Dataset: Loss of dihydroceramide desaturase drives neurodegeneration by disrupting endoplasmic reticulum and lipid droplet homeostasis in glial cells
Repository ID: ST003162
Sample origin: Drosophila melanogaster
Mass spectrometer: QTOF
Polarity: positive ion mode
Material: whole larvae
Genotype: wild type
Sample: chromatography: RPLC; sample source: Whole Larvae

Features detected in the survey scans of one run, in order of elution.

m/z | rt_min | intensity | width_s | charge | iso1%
904.758 | 0.59 | 7.9e3 | 1 | 1 | 62
930.774 | 0.59 | 7.8e3 | 1 | 1 | 73
932.787 | 0.59 | 7.6e3 | 1 | 1 | 56
340.394 | 0.59 | 7.1e3 | 1 | - | -
946.771 | 0.59 | 6.5e3 | 6 | 1 | 46
935.731 | 0.59 | 6.4e3 | 1 | 1 | 70
937.742 | 0.59 | 6.4e3 | 1 | - | -
909.713 | 0.59 | 6.3e3 | 2 | 1 | 56
906.770 | 0.59 | 6.0e3 | 1 | 1 | 55
911.729 | 0.59 | 5.7e3 | 1 | 1 | 56
944.752 | 0.59 | 4.6e3 | 1 | 1 | 81
928.754 | 0.59 | 4.5e3 | 1 | 1 | 85
949.709 | 0.59 | 4.4e3 | 1 | 1 | 57
960.750 | 0.59 | 4.3e3 | 1 | 1 | 66
958.735 | 0.59 | 4.0e3 | 1 | 1 | 64
933.716 | 0.59 | 4.0e3 | 1 | 1 | 82
921.751 | 0.59 | 3.9e3 | 2 | 1 | 68
965.701 | 0.59 | 3.9e3 | 1 | 1 | 48
953.732 | 0.59 | 3.7e3 | 2 | - | -
939.756 | 0.59 | 3.7e3 | 1 | - | -
916.791 | 0.59 | 3.6e3 | 1 | 1 | 77
920.750 | 0.59 | 3.5e3 | 2 | - | -
925.704 | 0.59 | 3.5e3 | 1 | - | -
948.784 | 0.59 | 3.3e3 | 1 | 1 | 51
927.722 | 0.59 | 3.2e3 | 2 | - | -
988.848 | 0.59 | 3.1e3 | 2 | 1 | 73
923.763 | 0.59 | 3.1e3 | 2 | - | -
1014.863 | 0.59 | 3.1e3 | 2 | 1 | 62
919.740 | 0.59 | 3.0e3 | 1 | - | -
902.742 | 0.59 | 3.0e3 | 1 | 1 | 63
897.746 | 0.59 | 2.9e3 | 2 | 1 | 46
967.716 | 0.59 | 2.9e3 | 1 | - | -
963.688 | 0.59 | 2.9e3 | 1 | 1 | 71
895.732 | 0.59 | 2.9e3 | 1 | 1 | 64
923.692 | 0.59 | 2.8e3 | 1 | 1 | 72
932.717 | 0.59 | 2.7e3 | 2 | - | -
918.803 | 0.59 | 2.7e3 | 2 | 1 | 61
902.811 | 0.59 | 2.7e3 | 3 | - | -
942.735 | 0.59 | 2.6e3 | 1 | - | -
878.742 | 0.59 | 2.6e3 | 1 | 1 | 64
890.764 | 0.59 | 2.5e3 | 2 | - | -
918.737 | 0.59 | 2.5e3 | 2 | - | -
955.746 | 0.59 | 2.3e3 | 1 | - | -
939.688 | 0.59 | 2.2e3 | 1 | - | -
947.695 | 0.59 | 2.2e3 | 1 | 1 | 77
787.601 | 0.59 | 2.1e3 | 2 | - | -
907.700 | 0.59 | 2.1e3 | 2 | 1 | 65
822.643 | 0.59 | 2.1e3 | 2 | - | -
792.664 | 0.59 | 2.1e3 | 1 | - | -
284.330 | 0.59 | 2.1e3 | 1 | - | -
976.743 | 0.59 | 2.0e3 | 1 | - | -
813.609 | 0.59 | 2.0e3 | 2 | - | -
969.742 | 0.59 | 1.9e3 | 2 | - | -
312.362 | 0.59 | 1.9e3 | 2 | - | -
1000.863 | 0.59 | 1.9e3 | 1 | - | -
766.652 | 0.59 | 1.8e3 | 1 | - | -
827.600 | 0.59 | 1.8e3 | 1 | - | -
811.601 | 0.59 | 1.8e3 | 1 | - | -
382.404 | 0.59 | 1.8e3 | 2 | - | -
979.677 | 0.59 | 1.8e3 | 2 | - | -
808.657 | 0.59 | 1.8e3 | 1 | - | -
883.697 | 0.59 | 1.8e3 | 2 | 1 | 55
175.119 | 0.59 | 1.7e3 | 3 | - | -
797.621 | 0.59 | 1.7e3 | 1 | - | -
1012.848 | 0.59 | 1.7e3 | 2 | - | -
1030.849 | 0.59 | 1.7e3 | 1 | - | -
950.798 | 0.59 | 1.6e3 | 1 | - | -
915.771 | 0.59 | 1.6e3 | 2 | - | -
981.691 | 0.59 | 1.6e3 | 2 | 1 | 60
893.719 | 0.59 | 1.5e3 | 2 | - | -
891.779 | 0.59 | 1.5e3 | 1 | - | -
962.835 | 0.59 | 1.4e3 | 2 | - | -
229.097 | 0.60 | 3.9e3 | 5 | 1 | 26
242.118 | 0.60 | 3.4e3 | 5 | - | -
156.077 | 0.60 | 2.8e3 | 4 | - | -
440.862 | 0.60 | 2.4e3 | 26 | - | -
110.070 | 0.60 | 1.9e3 | 4 | - | -
108.044 | 0.60 | 1.9e3 | 7 | - | -
242.917 | 0.61 | 2.6e3 | 16 | - | -
210.149 | 0.61 | 1.5e3 | 5 | - | -
228.090 | 0.61 | 3.9e3 | 9 | - | -
155.129 | 0.61 | 3.6e3 | 27 | - | -
616.825 | 0.61 | 2.4e3 | 26 | - | -
638.807 | 0.61 | 1.5e3 | 11 | - | -
122.096 | 0.62 | 1.8e3 | 4 | - | -
220.935 | 0.63 | 6.5e3 | 38 | - | -
748.826 | 0.63 | 4.6e3 | 36 | - | -
418.880 | 0.64 | 3.6e3 | 30 | - | -
123.089 | 0.64 | 1.4e3 | 10 | - | -
85.101 | 0.65 | 8.6e3 | 27 | - | -
60.081 | 0.65 | 7.5e3 | 32 | - | -
792.789 | 0.66 | 2.5e3 | 26 | - | -
968.752 | 0.66 | 2.2e3 | 25 | - | -
135.084 | 0.66 | 1.9e3 | 25 | - | -
93.037 | 0.66 | 1.4e3 | 8 | - | -
57.070 | 0.66 | 1.8e3 | 7 | - | -
550.880 | 0.69 | 7.9e3 | 37 | - | -
396.898 | 0.71 | 6.7e3 | 39 | - | -
1320.679 | 0.71 | 1.4e3 | 24 | - | -
131.112 | 0.71 | 1.4e3 | 13 | - | -
453.228 | 0.71 | 3.2e3 | 23 | - | -
588.830 | 0.71 | 1.6e3 | 25 | - | -
341.226 | 0.72 | 2.0e3 | 23 | - | -
354.245 | 0.73 | 1.8e3 | 22 | - | -
153.139 | 0.73 | 1.7e3 | 24 | - | -
117.147 | 0.75 | 9.4e3 | 28 | - | -
726.844 | 0.75 | 3.8e3 | 27 | - | -
381.241 | 0.75 | 2.5e3 | 23 | - | -
114.091 | 0.75 | 2.0e3 | 26 | - | -
85.051 | 0.75 | 1.5e3 | 9 | - | -
368.260 | 0.76 | 2.8e3 | 22 | - | -
97.076 | 0.76 | 2.6e3 | 26 | - | -
112.087 | 0.76 | 1.4e3 | 23 | - | -
343.258 | 0.76 | 2.4e3 | 23 | 1 | 23
528.899 | 0.79 | 3.3e3 | 28 | - | -
83.911 | 0.80 | 4.2e3 | 43 | - | -
225.210 | 0.80 | 2.6e3 | 25 | - | -
240.229 | 0.81 | 1.5e3 | 9 | - | -
116.071 | 0.81 | 1.4e3 | 5 | - | -
504.353 | 0.81 | 1.9e3 | 25 | - | -
390.883 | 0.81 | 1.6e3 | 25 | - | -
356.245 | 0.81 | 1.4e3 | 23 | - | -
131.962 | 0.82 | 1.7e3 | 23 | - | -
104.135 | 0.83 | 6.1e3 | 28 | - | -
111.091 | 0.83 | 1.4e3 | 25 | - | -
770.807 | 0.84 | 3.6e3 | 28 | - | -
241.222 | 0.84 | 2.6e3 | 24 | - | -
85.076 | 0.84 | 2.3e3 | 25 | - | -
123.091 | 0.84 | 2.0e3 | 24 | - | -
88.087 | 0.84 | 1.9e3 | 22 | - | -
266.244 | 0.86 | 3.4e3 | 24 | - | -
142.118 | 0.86 | 2.2e3 | 26 | - | -
139.123 | 0.86 | 1.7e3 | 20 | - | -
85.910 | 0.86 | 1.6e3 | 25 | - | -
369.257 | 0.86 | 9.7e3 | 22 | - | -
395.257 | 0.87 | 3.4e3 | 23 | 1 | 29
329.243 | 0.88 | 1.5e3 | 23 | - | -
572.862 | 0.89 | 6.8e3 | 35 | 1 | 7
764.794 | 0.90 | 1.5e3 | 23 | - | -
105.954 | 0.91 | 6.5e3 | 26 | - | -
439.213 | 0.91 | 2.3e3 | 23 | - | -
125.107 | 0.91 | 2.2e3 | 26 | - | -
138.092 | 0.91 | 1.7e3 | 25 | - | -
239.225 | 0.92 | 5.8e3 | 25 | - | -
274.274 | 0.92 | 1.9e3 | 27 | - | -
594.844 | 0.93 | 4.1e3 | 29 | - | -
86.098 | 0.93 | 2.5e3 | 27 | - | -
437.098 | 0.93 | 1.7e3 | 15 | - | -
131.163 | 0.93 | 1.7e3 | 24 | - | -
84.960 | 0.94 | 2.0e3 | 26 | - | -
436.092 | 0.95 | 1.4e3 | 18 | - | -
127.073 | 0.96 | 4.6e3 | 26 | - | -
144.982 | 0.96 | 1.8e3 | 25 | - | -
412.866 | 0.96 | 1.6e3 | 26 | - | -
355.242 | 0.96 | 6.2e3 | 23 | - | -
370.261 | 0.97 | 2.0e3 | 23 | - | -
202.925 | 0.97 | 1.4e3 | 24 | - | -
374.917 | 0.98 | 7.3e3 | 37 | - | -
610.812 | 0.98 | 1.6e3 | 25 | - | -
808.755 | 0.98 | 1.5e3 | 9 | - | -
276.196 | 0.98 | 1.4e3 | 25 | - | -
100.112 | 0.99 | 4.5e3 | 45 | - | -
397.379 | 0.99 | 2.1e3 | 24 | - | -
1144.716 | 1.00 | 2.0e3 | 25 | - | -
214.920 | 1.00 | 1.6e3 | 24 | - | -
1540.567 | 1.01 | 5.0e3 | 7 | - | -
868.815 | 1.01 | 4.7e3 | 4 | - | -
868.870 | 1.01 | 3.7e3 | 4 | - | -
1262.915 | 1.01 | 2.6e3 | 3 | - | -
1276.722 | 1.01 | 1.8e3 | 3 | - | -
1386.309 | 1.02 | 1.1e4 | 7 | - | -
1260.826 | 1.02 | 1.1e4 | 7 | - | -
1386.408 | 1.02 | 9.5e3 | 7 | - | -
922.163 | 1.02 | 8.3e3 | 5 | - | -
1135.897 | 1.02 | 7.2e3 | 2 | - | -
1136.200 | 1.02 | 7.0e3 | 6 | - | -
1261.021 | 1.02 | 6.8e3 | 16 | 1 | 43
1386.110 | 1.02 | 6.7e3 | 4 | 2 | 174
1262.550 | 1.02 | 5.8e3 | 7 | - | -
1134.357 | 1.02 | 5.6e3 | 7 | - | -
1230.802 | 1.02 | 4.7e3 | 3 | 1 | 92
1540.344 | 1.02 | 4.6e3 | 7 | - | -
1260.103 | 1.02 | 4.6e3 | 4 | - | -
1540.676 | 1.02 | 4.4e3 | 6 | - | -
1054.624 | 1.02 | 3.7e3 | 2 | - | -
1155.757 | 1.02 | 3.2e3 | 5 | - | -
1262.823 | 1.02 | 3.2e3 | 5 | - | -
1262.101 | 1.02 | 3.1e3 | 6 | - | -
1371.803 | 1.02 | 2.3e3 | 2 | - | -
1054.976 | 1.03 | 9.1e3 | 7 | 1 | 77
1134.740 | 1.03 | 9.1e3 | 6 | - | -
1386.213 | 1.03 | 8.1e3 | 10 | - | -
1056.189 | 1.03 | 8.0e3 | 5 | - | -
922.225 | 1.03 | 7.9e3 | 6 | - | -
1055.117 | 1.03 | 7.7e3 | 6 | - | -
1055.187 | 1.03 | 7.2e3 | 5 | - | -
1053.401 | 1.03 | 7.2e3 | 5 | 2 | 108
1386.809 | 1.03 | 7.0e3 | 6 | - | -
1055.257 | 1.03 | 6.4e3 | 6 | - | -
1137.584 | 1.03 | 6.2e3 | 6 | 1 | 80
921.912 | 1.03 | 5.8e3 | 5 | - | -
922.350 | 1.03 | 5.6e3 | 6 | - | -
1262.461 | 1.03 | 5.3e3 | 7 | - | -
1053.329 | 1.03 | 5.0e3 | 9 | - | -
1262.374 | 1.03 | 4.7e3 | 4 | - | -
1228.963 | 1.03 | 4.6e3 | 5 | - | -
1135.048 | 1.03 | 4.5e3 | 4 | - | -
1262.189 | 1.03 | 4.2e3 | 6 | - | -
1155.424 | 1.03 | 4.2e3 | 5 | - | -
1057.121 | 1.03 | 3.9e3 | 2 | - | -
1155.591 | 1.03 | 3.8e3 | 4 | - | -
867.977 | 1.03 | 3.7e3 | 4 | - | -
1540.120 | 1.03 | 3.5e3 | 4 | 3 | 148
1155.341 | 1.03 | 3.2e3 | 3 | 3 | 118
1240.633 | 1.03 | 3.1e3 | 3 | - | -
1386.009 | 1.03 | 3.0e3 | 2 | 1 | 130
1157.426 | 1.03 | 2.9e3 | 3 | - | -
1260.283 | 1.04 | 1.0e4 | 9 | - | -
983.704 | 1.04 | 9.5e3 | 7 | 1 | 66
1134.584 | 1.04 | 9.4e3 | 7 | - | -
1135.971 | 1.04 | 9.2e3 | 6 | - | -
1134.817 | 1.04 | 8.4e3 | 7 | - | -
983.775 | 1.04 | 8.1e3 | 6 | - | -
1137.666 | 1.04 | 6.3e3 | 6 | 1 | 84
985.039 | 1.04 | 5.6e3 | 5 | 1 | 69
1136.436 | 1.04 | 5.5e3 | 9 | - | -
1247.187 | 1.04 | 5.4e3 | 10 | - | -
1386.905 | 1.04 | 5.3e3 | 6 | - | -
983.176 | 1.04 | 5.2e3 | 3 | 3 | 275
1229.052 | 1.04 | 5.2e3 | 6 | - | -
1055.400 | 1.04 | 4.8e3 | 6 | 2 | 93
1137.823 | 1.04 | 4.7e3 | 4 | 1 | 76
867.919 | 1.04 | 4.5e3 | 4 | 1 | 78
1229.132 | 1.04 | 4.5e3 | 3 | - | -
1229.217 | 1.04 | 4.5e3 | 6 | - | -
1229.301 | 1.04 | 4.3e3 | 4 | - | -
867.863 | 1.04 | 4.1e3 | 4 | - | -
1055.546 | 1.04 | 3.7e3 | 5 | 2 | 171
1232.220 | 1.04 | 3.7e3 | 5 | 1 | 82
1137.894 | 1.04 | 3.7e3 | 3 | - | -
923.601 | 1.04 | 3.4e3 | 5 | - | -
867.805 | 1.04 | 3.3e3 | 3 | - | -
1138.201 | 1.04 | 3.2e3 | 4 | - | -
869.095 | 1.04 | 3.1e3 | 3 | - | -
1233.555 | 1.04 | 3.1e3 | 3 | - | -
924.291 | 1.04 | 2.9e3 | 4 | - | -
1231.720 | 1.04 | 2.8e3 | 3 | 3 | 138
1340.695 | 1.04 | 2.8e3 | 2 | - | -
1240.814 | 1.04 | 2.7e3 | 5 | - | -
1135.123 | 1.04 | 2.5e3 | 3 | - | -
922.101 | 1.05 | 9.9e3 | 6 | - | -
1053.473 | 1.05 | 9.7e3 | 5 | 2 | 79
1134.511 | 1.05 | 9.1e3 | 5 | - | -
1136.051 | 1.05 | 9.0e3 | 6 | 1 | 50
984.776 | 1.05 | 8.5e3 | 5 | 1 | 58
1136.127 | 1.05 | 8.3e3 | 7 | - | -
1134.892 | 1.05 | 7.3e3 | 6 | - | -
983.243 | 1.05 | 7.3e3 | 4 | 3 | 163
922.288 | 1.05 | 7.0e3 | 5 | - | -
1055.329 | 1.05 | 6.7e3 | 7 | 1 | 94
1230.464 | 1.05 | 5.7e3 | 3 | - | -
984.643 | 1.05 | 5.5e3 | 5 | 3 | 104
1138.972 | 1.05 | 5.4e3 | 4 | - | -
1262.642 | 1.05 | 5.4e3 | 9 | - | -
984.575 | 1.05 | 5.1e3 | 5 | 3 | 126
1134.970 | 1.05 | 4.8e3 | 6 | - | -
1138.892 | 1.05 | 4.7e3 | 5 | - | -
984.510 | 1.05 | 4.7e3 | 5 | 3 | 143
1018.054 | 1.05 | 4.6e3 | 6 | - | -
1232.137 | 1.05 | 4.5e3 | 5 | - | -
923.474 | 1.05 | 4.5e3 | 4 | - | -
1540.232 | 1.05 | 4.4e3 | 4 | - | -
985.644 | 1.05 | 4.3e3 | 7 | 3 | 131
985.108 | 1.05 | 4.1e3 | 5 | - | -
985.847 | 1.05 | 4.1e3 | 5 | - | -
1057.959 | 1.05 | 3.8e3 | 5 | - | -
1261.097 | 1.05 | 3.8e3 | 6 | - | -
1231.886 | 1.05 | 3.8e3 | 5 | 2 | 95
1247.373 | 1.05 | 3.6e3 | 4 | - | -
923.536 | 1.05 | 3.2e3 | 3 | - | -
922.416 | 1.05 | 2.8e3 | 4 | - | -
1138.125 | 1.05 | 2.7e3 | 4 | - | -
1248.985 | 1.05 | 2.6e3 | 2 | - | -
1386.709 | 1.05 | 9.3e3 | 10 | - | -
1242.506 | 1.05 | 9.0e3 | 7 | - | -
1054.903 | 1.05 | 8.8e3 | 6 | 1 | 52
1134.436 | 1.05 | 8.4e3 | 6 | - | -
983.711 | 1.05 | 7.9e3 | 7 | 1 | 80
1137.359 | 1.05 | 7.5e3 | 7 | 1 | 60
1054.763 | 1.05 | 7.4e3 | 7 | - | -
1260.915 | 1.05 | 7.3e3 | 6 | - | -
1056.115 | 1.05 | 7.0e3 | 5 | 2 | 65
1054.692 | 1.05 | 7.0e3 | 7 | 1 | 42
1135.743 | 1.05 | 6.9e3 | 5 | - | -
1137.434 | 1.05 | 6.7e3 | 6 | 1 | 72
1136.278 | 1.05 | 6.7e3 | 5 | 1 | 104
1260.190 | 1.05 | 6.5e3 | 12 | - | -
1056.263 | 1.05 | 6.3e3 | 7 | 2 | 75
1018.508 | 1.05 | 6.0e3 | 8 | - | -
932.049 | 1.05 | 5.7e3 | 10 | - | -
1054.045 | 1.05 | 5.2e3 | 6 | - | -
1136.499 | 1.05 | 4.8e3 | 5 | - | -
1262.282 | 1.05 | 4.7e3 | 8 | - | -
1232.303 | 1.05 | 4.2e3 | 4 | - | -
1017.964 | 1.05 | 4.2e3 | 9 | - | -
1057.842 | 1.05 | 4.1e3 | 5 | - | -
1123.687 | 1.05 | 4.1e3 | 4 | - | -
1055.471 | 1.05 | 3.6e3 | 6 | 2 | 195
1397.570 | 1.05 | 3.4e3 | 5 | - | -
1123.486 | 1.05 | 3.3e3 | 4 | - | -
1240.544 | 1.05 | 3.3e3 | 4 | - | -
1342.330 | 1.05 | 3.1e3 | 3 | - | -
1118.855 | 1.05 | 3.0e3 | 3 | - | -
1343.693 | 1.05 | 3.0e3 | 3 | - | -
1343.788 | 1.05 | 2.9e3 | 4 | - | -
1016.325 | 1.06 | 1.0e4 | 9 | - | -
1055.045 | 1.06 | 9.7e3 | 6 | 1 | 66
1137.510 | 1.06 | 7.1e3 | 5 | - | -
1230.303 | 1.06 | 5.9e3 | 6 | - | -
985.909 | 1.06 | 4.9e3 | 5 | - | -
1137.740 | 1.06 | 4.9e3 | 6 | 1 | 96
1117.751 | 1.06 | 4.7e3 | 7 | 1 | 85
1262.732 | 1.06 | 4.5e3 | 7 | - | -
1134.268 | 1.06 | 4.5e3 | 3 | - | -
932.215 | 1.06 | 4.0e3 | 8 | - | -
1228.884 | 1.06 | 3.7e3 | 5 | - | -
923.230 | 1.06 | 3.6e3 | 8 | - | -
1123.787 | 1.06 | 3.5e3 | 3 | - | -
1058.047 | 1.06 | 3.4e3 | 3 | - | -
1139.123 | 1.06 | 3.3e3 | 3 | - | -
1397.694 | 1.06 | 3.1e3 | 4 | - | -
1120.880 | 1.06 | 3.1e3 | 3 | - | -
1345.511 | 1.06 | 2.7e3 | 3 | - | -
1118.556 | 1.07 | 1.0e4 | 7 | - | -
1230.750 | 1.07 | 9.7e3 | 6 | - | -
1162.810 | 1.07 | 9.0e3 | 9 | - | -
1327.923 | 1.07 | 9.0e3 | 9 | - | -
1233.872 | 1.07 | 7.6e3 | 8 | 3 | 125
1018.598 | 1.07 | 7.5e3 | 7 | - | -
1018.236 | 1.07 | 7.3e3 | 10 | - | -
1242.059 | 1.07 | 7.1e3 | 9 | - | -
1164.932 | 1.07 | 6.8e3 | 8 | - | -
1018.325 | 1.07 | 6.6e3 | 9 | - | -
1136.355 | 1.07 | 6.2e3 | 5 | - | -
1120.156 | 1.07 | 6.0e3 | 12 | - | -
931.883 | 1.07 | 5.9e3 | 10 | - | -
1056.474 | 1.07 | 5.8e3 | 5 | - | -
1120.259 | 1.07 | 5.6e3 | 7 | 2 | 73
1120.461 | 1.07 | 5.6e3 | 7 | - | -
1242.727 | 1.07 | 5.5e3 | 7 | - | -
1057.551 | 1.07 | 5.4e3 | 8 | - | -
1018.145 | 1.07 | 5.4e3 | 7 | - | -
1017.141 | 1.07 | 5.1e3 | 9 | - | -
1059.256 | 1.07 | 5.0e3 | 8 | - | -
1234.640 | 1.07 | 4.9e3 | 6 | - | -
1262.370 | 1.07 | 4.9e3 | 8 | - | -
923.406 | 1.07 | 4.8e3 | 6 | - | -
1120.058 | 1.07 | 4.5e3 | 7 | - | -
1135.660 | 1.07 | 4.4e3 | 5 | - | -
1247.276 | 1.07 | 4.3e3 | 5 | - | -
1111.279 | 1.07 | 4.3e3 | 4 | - | -
1018.875 | 1.07 | 4.2e3 | 5 | - | -
1006.979 | 1.07 | 4.1e3 | 5 | - | -
1167.678 | 1.07 | 3.7e3 | 4 | - | -
1244.289 | 1.07 | 3.6e3 | 5 | - | -
1167.804 | 1.07 | 3.6e3 | 3 | - | -
1236.303 | 1.07 | 3.6e3 | 3 | - | -
1167.927 | 1.07 | 3.4e3 | 3 | - | -
1233.202 | 1.07 | 3.4e3 | 4 | - | -
1321.563 | 1.07 | 3.3e3 | 3 | 2 | 98
1179.281 | 1.07 | 3.3e3 | 2 | - | -
932.299 | 1.07 | 3.3e3 | 5 | - | -
1244.510 | 1.07 | 3.0e3 | 5 | 3 | 141
1248.318 | 1.07 | 3.0e3 | 3 | - | -
1122.734 | 1.07 | 3.0e3 | 27 | - | -
1244.396 | 1.07 | 2.8e3 | 4 | 3 | 151
1016.960 | 1.08 | 1.0e4 | 8 | - | -
1107.777 | 1.08 | 9.9e3 | 7 | - | -
1176.837 | 1.08 | 9.2e3 | 7 | - | -
1117.858 | 1.08 | 8.8e3 | 8 | - | -
1234.310 | 1.08 | 8.7e3 | 6 | - | -
1230.973 | 1.08 | 8.6e3 | 7 | 1 | 51
1328.641 | 1.08 | 8.6e3 | 3 | - | -
1323.938 | 1.08 | 8.0e3 | 6 | - | -
1033.499 | 1.08 | 7.7e3 | 14 | - | -
1017.051 | 1.08 | 7.4e3 | 8 | - | -
1018.416 | 1.08 | 6.6e3 | 8 | - | -
1231.084 | 1.08 | 6.5e3 | 6 | - | -
1165.055 | 1.08 | 6.5e3 | 8 | - | -
1331.504 | 1.08 | 6.5e3 | 8 | - | -
1158.805 | 1.08 | 5.7e3 | 8 | - | -
1327.781 | 1.08 | 5.7e3 | 10 | 1 | 102
1174.838 | 1.08 | 5.6e3 | 6 | - | -
1324.327 | 1.08 | 5.2e3 | 6 | - | -
1016.235 | 1.08 | 5.2e3 | 7 | - | -
1549.239 | 1.08 | 5.2e3 | 5 | - | -
1032.944 | 1.08 | 4.9e3 | 6 | 3 | 206
1331.059 | 1.08 | 4.8e3 | 10 | - | -
1158.680 | 1.08 | 4.7e3 | 12 | - | -
1119.859 | 1.08 | 4.4e3 | 12 | 2 | 132
